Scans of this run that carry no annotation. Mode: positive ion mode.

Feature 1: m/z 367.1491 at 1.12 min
M/Z;Abundance
144.0800;2281
156.0800;1402
184.0750;726
188.0696;2350
201.1014;579
202.0853;2190
205.0962;1214
228.0647;543
229.0961;4931
230.0800;9999
240.1001;523
247.1065;5449
254.0807;933
258.1113;2284
271.1069;704
276.1218;1471
284.0901;1271
294.1313;1003
296.0900;888
314.0999;1631
321.1081;914
331.0918;559
331.1285;965
332.1112;4231
349.1026;2020
349.1396;1351
350.1216;2859
367.1506;8905

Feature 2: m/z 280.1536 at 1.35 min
M/Z;Abundance
120.0808;78
204.1593;65
220.0974;60
234.0778;81
234.1136;93
235.1077;53
244.0963;62
248.0903;166
252.0864;65
262.0678;182
262.1038;159
262.1450;93
263.1035;55
280.1544;9999

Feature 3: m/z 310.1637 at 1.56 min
M/Z;Abundance
136.0745;724
149.1894;424
174.8114;418
189.0904;530
220.0955;730
221.1301;479
222.1107;846
230.0812;566
237.0898;649
247.1053;1049
248.0897;1168
249.1217;956
250.1055;731
251.1008;1219
251.1384;464
252.0856;987
265.0835;1047
265.1164;3357
266.1009;2173
267.1296;1409
269.1123;437
275.1032;1422
276.0845;801
279.0972;1678
293.0760;1938
293.1111;9999
293.1553;2978
294.0949;2649

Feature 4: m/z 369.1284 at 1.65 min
M/Z;Abundance
275.1020;327
291.0966;348
305.1126;312
307.1267;485
309.1083;212
319.0909;1240
323.1225;622
333.1059;898
337.1013;1023
351.1169;9999
351.1527;525
352.0977;204
369.1247;8378

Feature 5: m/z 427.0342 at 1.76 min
M/Z;Abundance
203.0773;188
209.0898;161
212.0544;260
213.0852;214
216.0840;149
237.0851;161
239.1007;194
241.0803;148
241.1175;425
244.0796;448
251.1004;145
253.1170;289
257.0752;253
269.1115;6991
271.1271;2746
283.1272;284
285.1069;671
299.1219;1164
300.1300;531
363.1153;203
381.1275;184
391.1094;199
409.1214;282
409.1598;172
412.0081;173
427.0334;9999

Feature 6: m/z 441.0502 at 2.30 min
M/Z;Abundance
217.0935;233
223.1065;240
226.0698;298
227.1015;238
230.1010;150
241.1171;289
251.1014;182
253.1170;282
255.1323;153
257.1113;177
258.0957;433
259.0916;161
265.1168;162
267.1324;289
271.0912;413
283.1272;7416
284.1309;388
285.1428;3476
286.1466;201
297.1432;349
299.1220;642
313.1377;1215
314.1449;505
426.0266;223
441.0492;9999

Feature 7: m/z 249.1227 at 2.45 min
M/Z;Abundance
231.1118;9999
249.1224;8500

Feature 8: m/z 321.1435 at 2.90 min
M/Z;Abundance
86.0600;53
178.1092;192
222.1119;83
245.1275;111
247.1095;66
261.1234;196
271.1065;1284
275.1014;72
275.1386;181
276.1219;67
277.1534;871
279.1335;52
289.0830;65
289.1165;466
293.1138;82
293.1437;72
303.0992;209
303.1324;2452
304.1129;65
321.1447;9999

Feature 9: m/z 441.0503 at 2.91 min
M/Z;Abundance
226.0699;355
227.1022;317
251.1016;318
253.1161;425
257.1142;260
258.0946;511
259.0921;245
265.1180;247
267.1340;318
271.0902;538
283.1272;8193
285.1429;3877
297.1422;305
299.1216;831
313.1374;1642
314.1453;627
349.1376;244
363.1180;521
377.1350;470
379.1416;294
381.1256;320
391.1094;399
395.1429;366
405.1267;291
409.1229;300
423.1286;767
423.1850;522
441.0497;9999

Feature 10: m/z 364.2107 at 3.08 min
M/Z;Abundance
332.1841;580
364.2092;9999

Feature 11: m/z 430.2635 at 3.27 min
M/Z;Abundance
103.0386;9999

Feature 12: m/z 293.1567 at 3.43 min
M/Z;Abundance
105.0328;404
153.1094;203
171.1199;9403
172.1232;731
275.1456;527
293.1559;9999

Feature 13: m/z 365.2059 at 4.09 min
M/Z;Abundance
166.8113;84
185.0244;85
212.0904;144
235.1060;148
242.1557;85
245.0900;278
254.1025;557
259.1062;1446
277.1169;1955
287.1007;332
296.0729;82
301.1175;533
302.1005;87
303.1342;335
304.1159;573
305.1115;1123
305.1444;100
319.1275;1609
323.1211;149
330.0944;212
333.1426;206
337.1380;1692
343.8474;89
347.1213;786
347.1561;179
347.1950;138
358.4280;85
365.2051;9999

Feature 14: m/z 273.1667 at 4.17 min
M/Z;Abundance
114.0908;226
273.1660;9999

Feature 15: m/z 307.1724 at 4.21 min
M/Z;Abundance
185.1358;9999
186.1391;830
307.1722;7470

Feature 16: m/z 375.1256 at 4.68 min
M/Z;Abundance
374.2317;873
374.2681;280
375.1246;5004
375.1615;9999
375.1920;789
375.2275;3357

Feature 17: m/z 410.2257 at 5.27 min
M/Z;Abundance
154.0855;101
310.1726;75
372.2516;135
373.2543;99
410.2256;9999

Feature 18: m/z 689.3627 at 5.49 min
M/Z;Abundance
176.1060;4826
177.1099;721
206.1163;534
216.1010;117
234.1113;508
293.1463;124
601.3447;3423
602.3478;1787
603.3497;279
689.3604;9999

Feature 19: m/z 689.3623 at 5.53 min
M/Z;Abundance
176.1058;3947
177.1130;271
206.1173;356
234.1121;461
601.3437;3569
602.3498;542
689.3602;9999

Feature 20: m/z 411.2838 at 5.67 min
M/Z;Abundance
393.2723;2583
411.2818;9999

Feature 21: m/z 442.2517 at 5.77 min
M/Z;Abundance
60.0606;281
68.0853;239
97.0991;223
98.8869;210
105.1275;270
115.0309;225
122.1035;222
154.0855;418
165.0901;970
169.7985;239
188.0894;242
223.7997;238
228.8742;236
237.1096;298
315.0906;223
367.4430;219
380.1464;257
385.2424;250
409.2271;719
410.2257;9999
424.2811;774
431.9946;437

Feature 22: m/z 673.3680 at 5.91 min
M/Z;Abundance
156.1013;138
176.1061;4162
177.1107;520
184.0737;112
206.1163;643
207.1192;101
216.1010;116
234.1117;732
585.3501;3623
586.3533;1258
673.3664;9999

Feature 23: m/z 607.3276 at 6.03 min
M/Z;Abundance
65.9058;153
72.0803;151
95.0484;252
105.8512;168
106.0791;167
107.0842;174
112.0991;174
113.1450;244
127.1231;265
145.0996;160
184.0723;335
215.1391;177
231.0997;187
241.1213;173
308.9409;167
359.1431;276
463.8394;201
514.5792;264
589.2366;200
607.3314;9999

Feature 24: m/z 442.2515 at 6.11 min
M/Z;Abundance
117.0543;252
236.1635;280
409.2310;1117
410.2256;9999
431.9944;364

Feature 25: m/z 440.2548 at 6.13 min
M/Z;Abundance
189.1223;843
408.2280;9999

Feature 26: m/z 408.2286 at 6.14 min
M/Z;Abundance
143.1172;195
154.0853;88
164.1057;147
208.1317;70
308.1752;76
354.2407;78
372.2506;270
408.2258;9999

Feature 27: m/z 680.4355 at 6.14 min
M/Z;Abundance
156.1015;240
166.1216;9999
184.0727;370
570.3657;298
588.3857;1101
662.4155;454

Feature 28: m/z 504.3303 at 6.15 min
M/Z;Abundance
110.0956;4738
430.3292;1433
468.3079;269
486.3186;5585
504.3322;9999

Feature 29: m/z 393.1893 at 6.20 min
M/Z;Abundance
241.1221;733
245.1160;618
255.1002;636
255.1363;688
269.1528;673
273.1081;871
273.1465;683
283.1318;781
287.1265;775
287.1601;843
297.1457;760
301.1044;608
301.1413;1045
315.1205;972
315.1565;1570
319.1525;662
329.1725;997
331.1494;662
333.1319;1067
343.1147;770
343.1516;805
349.1590;627
357.1652;804
361.1227;1690
361.1578;1134
375.1375;1268
375.1755;1088
393.1916;9999

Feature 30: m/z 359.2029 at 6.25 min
M/Z;Abundance
358.2377;104
358.2721;1903
359.1727;549
359.2023;9999
359.2738;876

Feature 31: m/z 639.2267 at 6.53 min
M/Z;Abundance
132.0799;243
133.0880;639
134.0952;437
152.1057;520
161.0950;209
173.0952;1307
175.1096;211
208.1314;205
234.1472;461
303.2057;1157
312.1938;247
314.2058;217
315.2045;433
326.2093;1277
413.2781;940
429.2682;245
475.2915;466
493.3034;9999
494.3108;494
511.3131;2020
512.3168;343
557.1767;321
621.2060;258
639.2173;2959

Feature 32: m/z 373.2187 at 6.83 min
M/Z;Abundance
173.0960;154
217.1036;990
239.1439;155
245.9525;1402
253.1212;218
267.1360;188
281.1171;146
281.1535;193
285.1485;220
295.1322;300
295.1678;180
299.1282;248
299.1598;207
309.1526;173
309.1840;169
313.1070;194
313.1436;417
313.1795;381
323.1281;153
327.1590;285
327.1949;322
329.1730;147
337.1775;179
341.1384;276
341.1750;193
355.1527;411
355.1895;532
373.2206;9999

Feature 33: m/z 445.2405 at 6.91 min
M/Z;Abundance
97.0638;52
133.0994;52
135.0789;60
203.1049;59
269.1508;56
279.1343;57
307.1651;52
349.1768;60
353.1721;91
367.1497;81
367.1876;74
369.1643;52
385.1625;60
385.1985;57
399.1733;54
399.2122;51
401.1897;112
413.1558;130
427.1656;113
427.2108;86
445.2359;9999

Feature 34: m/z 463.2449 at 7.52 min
M/Z;Abundance
81.0692;5718
95.0846;5413
107.0845;4896
109.0638;5847
109.1004;4217
119.0852;5942
123.0796;5169
133.1005;8999
135.0794;6061
145.1002;4442
149.0952;5181
161.0954;4661
163.0752;4347
175.1116;4099
179.1060;5623
205.1212;4958
215.1052;4367
229.1554;5132
231.0993;4607
325.1407;5392
335.1434;4442
343.1509;4425
367.1888;5256
419.1997;7392
431.1620;9999
431.2040;5070
445.1765;4301
445.2196;4367

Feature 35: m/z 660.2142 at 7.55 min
M/Z;Abundance
86.0956;374
104.1062;3708
184.0723;9999
444.2625;223
480.2404;1402
514.2891;346

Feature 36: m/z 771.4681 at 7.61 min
M/Z;Abundance
123.9073;379
184.0739;311
214.0595;410
243.0603;310
363.0862;389
388.3459;375
428.0240;325
441.5019;348
505.2186;344
511.8673;369
520.0342;363
574.7190;345
583.9568;371
693.4244;1052
711.4450;4062
753.4433;561
771.4681;9999

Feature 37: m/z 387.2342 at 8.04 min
M/Z;Abundance
111.0442;359
115.0860;600
129.0549;417
253.1226;428
267.1383;360
268.2628;783
281.1508;502
295.1322;359
295.1703;580
309.1490;561
309.1848;470
313.1439;472
313.1792;618
323.2020;339
327.1251;381
327.1671;720
327.1896;776
337.1786;343
341.1747;352
341.2109;477
343.1872;451
351.1968;338
355.1527;818
355.1911;964
369.1708;679
369.2002;701
369.2429;420
387.2369;9999

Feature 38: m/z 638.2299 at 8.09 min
M/Z;Abundance
86.0956;347
104.1063;4541
184.0725;9999
236.1482;593
258.1084;210
492.3094;751
510.3396;1305

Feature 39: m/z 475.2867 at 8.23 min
M/Z;Abundance
81.0692;248
95.0847;237
107.0843;285
109.1002;376
119.0841;358
121.1001;361
123.0793;228
133.0997;323
135.0796;303
135.1159;311
139.0743;240
143.0687;234
151.1104;226
159.1152;240
161.0950;254
163.1104;274
165.0895;256
171.1154;226
173.0944;334
181.1214;225
215.1420;243
217.1206;296
337.1783;233
347.1814;483
431.1974;223
443.1609;273
443.2001;323
475.2845;9999

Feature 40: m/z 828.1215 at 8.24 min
M/Z;Abundance
346.1841;895
347.1889;318
373.2063;246
386.2143;785
412.2300;238
466.2773;658
478.2774;216
536.3185;9999
537.3218;3015
538.3342;3801
539.3373;1100
572.2938;430
664.2280;439
666.2446;246

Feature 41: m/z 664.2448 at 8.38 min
M/Z;Abundance
86.0960;424
104.1061;3391
141.8224;205
158.8939;203
184.0722;9999
202.7674;211
236.1494;556
284.1669;201
368.1782;212
518.3392;745
536.3624;1593
631.3918;395
632.4086;800

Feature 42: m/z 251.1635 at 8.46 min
M/Z;Abundance
173.1317;910
191.1065;117
191.1420;342
219.1369;4826
223.1116;103
233.1517;118
251.1606;9999

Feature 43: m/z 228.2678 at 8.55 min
M/Z;Abundance
71.0850;50
228.2673;9999

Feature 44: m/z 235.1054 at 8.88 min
M/Z;Abundance
111.0531;2027
151.0384;5175
152.0416;297
235.1052;9999

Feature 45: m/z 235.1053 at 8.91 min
M/Z;Abundance
111.0530;1728
151.0383;4648
152.0415;190
235.1051;9999

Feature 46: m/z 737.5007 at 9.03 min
M/Z;Abundance
737.4985;9999
737.6138;289
737.6605;316

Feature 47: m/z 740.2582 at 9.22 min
M/Z;Abundance
104.1062;231
132.1010;883
190.1061;314
192.1220;370
248.1487;203
320.1681;376
360.1990;240
400.2311;627
401.2342;242
440.2618;473
441.2649;208
480.2933;405
481.2975;207
574.3702;9999
575.3734;5317
576.3815;5576
577.3878;1788
578.3921;772
612.3444;688
740.2542;359

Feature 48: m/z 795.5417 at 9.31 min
M/Z;Abundance
184.0730;57
795.5398;9999

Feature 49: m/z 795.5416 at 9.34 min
M/Z;Abundance
84.0092;63
184.0721;79
209.1494;95
795.5394;9999

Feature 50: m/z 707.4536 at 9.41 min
M/Z;Abundance
158.0803;66
184.0726;137
218.1010;110
635.2137;62
677.2399;122
678.2402;90
693.2341;108
707.4513;9999

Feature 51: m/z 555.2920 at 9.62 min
M/Z;Abundance
83.0844;607
89.0593;651
95.0851;1487
105.0693;661
107.0851;1202
109.1006;1225
119.0848;1142
121.1004;1617
123.1160;1106
133.1005;904
135.0794;1132
135.1169;616
137.0957;627
145.1009;655
155.0102;1560
161.0955;804
161.1321;659
163.1098;964
169.0859;554
184.0727;627
189.1270;1119
227.1426;789
239.2380;576
241.1546;660
313.2708;964
432.0234;559
551.9907;940
555.2870;9999

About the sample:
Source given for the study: environmental samples
Instrument: LTQ Orbitrap Elite
Material: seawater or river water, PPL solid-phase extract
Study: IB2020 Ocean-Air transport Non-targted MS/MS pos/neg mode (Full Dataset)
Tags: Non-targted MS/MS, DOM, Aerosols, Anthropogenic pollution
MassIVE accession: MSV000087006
